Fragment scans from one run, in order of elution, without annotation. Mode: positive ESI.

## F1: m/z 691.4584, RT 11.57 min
687.811:1.000,
688.145:0.647,
687.476:0.262,
688.482:0.213,
174.072:0.111,
621.422:0.105,
249.063:0.093,
687.140:0.087,
481.234:0.087,
203.093:0.086,
232.114:0.084,
679.458:0.082,
505.336:0.080,
307.104:0.070,
688.813:0.068,
209.031:0.067,
447.301:0.062,
563.379:0.061,
423.187:0.058,
247.048:0.057,
365.145:0.057,
261.135:0.055,
655.353:0.052,
175.070:0.052,
687.743:0.051,
691.465:0.051,
539.274:0.046,
115.075:0.040

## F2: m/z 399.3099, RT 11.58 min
399.310:1.000,
115.964:0.117,
149.061:0.032

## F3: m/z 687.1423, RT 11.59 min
687.142:1.000,
447.296:0.090,
679.464:0.076,
621.421:0.072,
438.290:0.071,
563.379:0.067,
389.253:0.066,
467.311:0.066,
409.270:0.064,
505.336:0.061,
117.091:0.050,
380.250:0.047,
496.331:0.047,
525.352:0.043,
175.132:0.040,
467.813:0.040,
351.227:0.038,
438.794:0.036,
680.464:0.032,
186.124:0.031,
371.241:0.029,
409.770:0.028,
448.297:0.027,
525.853:0.027,
313.199:0.026,
554.373:0.025,
331.210:0.025,
496.837:0.024

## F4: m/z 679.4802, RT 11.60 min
365.138:1.000,
447.294:0.431,
337.105:0.413,
117.091:0.386,
505.335:0.312,
409.269:0.306,
389.253:0.291,
438.289:0.286,
621.425:0.263,
175.133:0.251,
563.378:0.226,
366.141:0.224,
233.176:0.215,
496.334:0.201,
467.313:0.195,
380.245:0.160,
186.125:0.154,
467.815:0.149,
115.076:0.141,
438.789:0.121,
371.242:0.120,
313.197:0.114,
108.087:0.110,
157.104:0.110,
448.300:0.101,
342.218:0.099,
380.747:0.099,
351.227:0.098

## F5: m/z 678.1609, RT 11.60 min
365.138:1.000,
337.106:0.382,
447.296:0.310,
409.270:0.293,
438.289:0.289,
117.092:0.265,
366.140:0.244,
175.133:0.218,
380.248:0.217,
505.339:0.204,
389.252:0.197,
467.313:0.188,
496.333:0.178,
525.354:0.167,
621.423:0.152,
563.375:0.138,
467.811:0.120,
115.075:0.117,
157.122:0.117,
380.752:0.117,
313.202:0.104,
233.175:0.101,
157.106:0.101,
438.794:0.097,
409.770:0.091,
186.125:0.084,
331.211:0.081,
351.227:0.078

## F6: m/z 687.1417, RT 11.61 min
687.141:1.000,
679.462:0.097,
447.295:0.079,
467.312:0.068,
389.251:0.068,
505.336:0.066,
438.290:0.066,
563.378:0.065,
621.422:0.063,
409.269:0.062,
380.246:0.058,
496.331:0.053,
117.091:0.048,
525.354:0.046,
175.133:0.040,
438.791:0.035,
496.833:0.034,
554.376:0.030,
371.241:0.029,
409.771:0.028,
313.198:0.028,
525.855:0.026,
186.124:0.026,
622.424:0.026,
331.212:0.025,
680.467:0.024,
157.122:0.024,
467.815:0.023

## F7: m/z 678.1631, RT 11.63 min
365.136:1.000,
337.106:0.538,
447.296:0.327,
438.287:0.277,
467.311:0.276,
409.268:0.269,
117.091:0.246,
366.139:0.240,
380.248:0.239,
505.333:0.223,
389.253:0.221,
496.331:0.215,
175.132:0.174,
621.419:0.167,
525.354:0.151,
563.374:0.146,
186.124:0.127,
338.106:0.125,
233.176:0.116,
467.816:0.103,
371.239:0.102,
438.792:0.100,
313.200:0.100,
409.776:0.100,
351.228:0.098,
108.086:0.092,
157.106:0.089,
525.854:0.084

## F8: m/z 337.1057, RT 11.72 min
337.105:1.000,
335.185:0.139,
133.975:0.029

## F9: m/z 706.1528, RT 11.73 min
706.155:1.000,
365.136:0.444,
409.269:0.132,
438.293:0.124,
366.142:0.102,
621.423:0.102,
505.338:0.100,
496.331:0.082,
679.463:0.081,
117.091:0.078,
389.248:0.070,
447.294:0.066,
313.201:0.064,
380.250:0.063,
563.384:0.059,
525.357:0.058,
467.815:0.053,
467.312:0.050,
371.243:0.048,
175.136:0.047,
115.076:0.042,
680.470:0.040,
438.796:0.038,
380.750:0.037,
215.143:0.035,
496.826:0.034,
186.126:0.032,
174.072:0.032

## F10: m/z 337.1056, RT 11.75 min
337.105:1.000,
335.184:0.130

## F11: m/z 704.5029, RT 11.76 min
365.135:1.000,
505.339:0.485,
447.297:0.396,
467.313:0.388,
679.462:0.341,
175.133:0.315,
621.419:0.312,
563.375:0.309,
438.289:0.280,
496.333:0.276,
117.091:0.259,
409.266:0.254,
380.248:0.252,
389.250:0.234,
438.788:0.210,
409.769:0.209,
233.176:0.200,
467.813:0.199,
115.075:0.184,
186.124:0.168,
554.879:0.162,
525.354:0.160,
525.853:0.155,
99.082:0.145,
157.122:0.145,
371.242:0.136,
583.393:0.135,
496.839:0.132

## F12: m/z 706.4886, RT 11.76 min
706.489:1.000,
365.137:0.253,
467.313:0.087,
447.290:0.077,
409.271:0.073,
438.288:0.068,
389.254:0.065,
525.348:0.058,
186.124:0.057,
621.423:0.055,
505.334:0.052,
679.466:0.051,
496.329:0.051,
380.748:0.049,
366.141:0.048,
117.092:0.045,
496.832:0.039,
554.372:0.039,
563.377:0.037,
380.250:0.037,
175.132:0.036,
351.222:0.032,
680.464:0.029,
157.122:0.029,
233.174:0.026,
583.393:0.025,
437.279:0.025,
467.814:0.025

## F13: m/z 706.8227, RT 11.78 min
706.824:1.000,
365.136:0.337,
409.270:0.115,
389.254:0.111,
467.314:0.105,
117.091:0.102,
679.466:0.100,
438.288:0.099,
505.334:0.096,
447.294:0.092,
621.422:0.091,
496.335:0.087,
380.248:0.078,
366.138:0.072,
525.358:0.063,
563.379:0.063,
438.791:0.060,
175.134:0.058,
409.768:0.058,
467.813:0.053,
496.834:0.053,
680.467:0.052,
622.419:0.048,
186.125:0.046,
525.854:0.046,
371.241:0.043,
554.377:0.040,
233.174:0.036

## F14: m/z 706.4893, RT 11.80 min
706.489:1.000,
365.136:0.163,
447.295:0.097,
438.291:0.093,
467.314:0.081,
505.336:0.077,
409.269:0.075,
389.250:0.071,
679.463:0.071,
621.419:0.065,
563.377:0.063,
117.091:0.059,
525.353:0.056,
496.330:0.055,
380.244:0.052,
186.124:0.049,
371.241:0.044,
467.812:0.039,
175.132:0.037,
157.103:0.036,
496.834:0.034,
438.794:0.034,
409.771:0.033,
583.395:0.032,
366.140:0.031,
680.463:0.031,
448.298:0.027,
313.198:0.026

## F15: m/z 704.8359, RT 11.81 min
365.137:1.000,
447.293:0.717,
467.310:0.685,
438.290:0.651,
679.462:0.573,
563.378:0.571,
505.335:0.549,
389.252:0.518,
621.421:0.513,
409.265:0.504,
117.091:0.424,
175.133:0.409,
496.835:0.357,
380.247:0.355,
496.330:0.354,
233.174:0.327,
525.353:0.317,
157.103:0.297,
371.239:0.266,
438.788:0.263,
554.371:0.241,
467.814:0.231,
448.292:0.224,
583.389:0.221,
409.767:0.219,
115.076:0.218,
525.858:0.216,
215.146:0.214

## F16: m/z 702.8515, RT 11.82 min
438.290:1.000,
447.292:0.885,
389.252:0.838,
409.268:0.772,
679.461:0.756,
467.309:0.744,
621.423:0.682,
496.333:0.672,
117.091:0.600,
505.335:0.582,
525.353:0.571,
563.381:0.519,
365.135:0.512,
380.245:0.479,
175.134:0.421,
496.834:0.408,
313.199:0.384,
467.810:0.369,
233.175:0.360,
186.124:0.342,
554.375:0.328,
157.122:0.298,
409.766:0.292,
438.789:0.286,
680.465:0.275,
525.856:0.274,
351.225:0.266,
371.240:0.247

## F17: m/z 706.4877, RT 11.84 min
706.489:1.000,
365.138:0.090,
447.294:0.073,
409.267:0.067,
679.461:0.063,
438.290:0.054,
505.335:0.054,
389.253:0.052,
467.310:0.052,
380.249:0.051,
621.421:0.050,
496.333:0.048,
563.377:0.047,
525.350:0.045,
438.792:0.043,
117.091:0.039,
313.200:0.037,
175.134:0.036,
554.374:0.034,
380.752:0.031,
467.812:0.031,
496.832:0.030,
186.124:0.029,
525.854:0.028,
409.770:0.025,
331.208:0.025,
233.176:0.023,
680.464:0.022

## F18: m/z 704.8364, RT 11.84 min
447.294:1.000,
365.137:0.930,
438.288:0.873,
679.461:0.841,
467.310:0.809,
409.268:0.805,
389.252:0.788,
505.336:0.733,
621.418:0.732,
563.377:0.653,
380.247:0.603,
496.331:0.560,
117.092:0.528,
438.792:0.515,
525.354:0.513,
175.133:0.460,
186.124:0.426,
496.833:0.419,
313.201:0.415,
467.812:0.384,
351.227:0.382,
554.376:0.363,
409.770:0.335,
525.854:0.312,
157.104:0.304,
622.424:0.294,
157.123:0.285,
380.744:0.280

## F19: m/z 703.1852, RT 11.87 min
438.289:1.000,
447.292:0.998,
467.310:0.896,
679.463:0.890,
496.332:0.880,
505.336:0.861,
380.248:0.853,
409.268:0.722,
621.422:0.708,
389.251:0.695,
525.354:0.652,
117.091:0.601,
563.376:0.572,
175.133:0.567,
554.374:0.500,
438.790:0.486,
186.123:0.476,
409.771:0.434,
680.465:0.424,
467.812:0.407,
233.177:0.400,
365.138:0.392,
351.227:0.386,
313.201:0.351,
244.166:0.336,
371.241:0.300,
583.396:0.272,
525.857:0.271

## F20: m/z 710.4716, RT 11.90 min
706.823:1.000,
707.158:0.720,
707.492:0.359,
365.136:0.178,
706.490:0.125,
707.826:0.096,
366.140:0.062,
708.158:0.043,
621.421:0.032

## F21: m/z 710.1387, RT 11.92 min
706.822:1.000,
706.488:0.958,
707.157:0.680,
707.491:0.189,
365.138:0.104,
706.155:0.079,
707.823:0.076,
366.141:0.035

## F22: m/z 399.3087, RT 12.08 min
399.310:1.000,
163.081:0.036,
133.973:0.034

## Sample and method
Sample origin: Homo sapiens
Instrument: maXis
Preparation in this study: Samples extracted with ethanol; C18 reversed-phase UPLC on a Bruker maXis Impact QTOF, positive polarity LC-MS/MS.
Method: C18 RP-UPLC maXis Impact positive mode
Clinical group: healthy late preterm infant
Material: oral cavity swab
Repository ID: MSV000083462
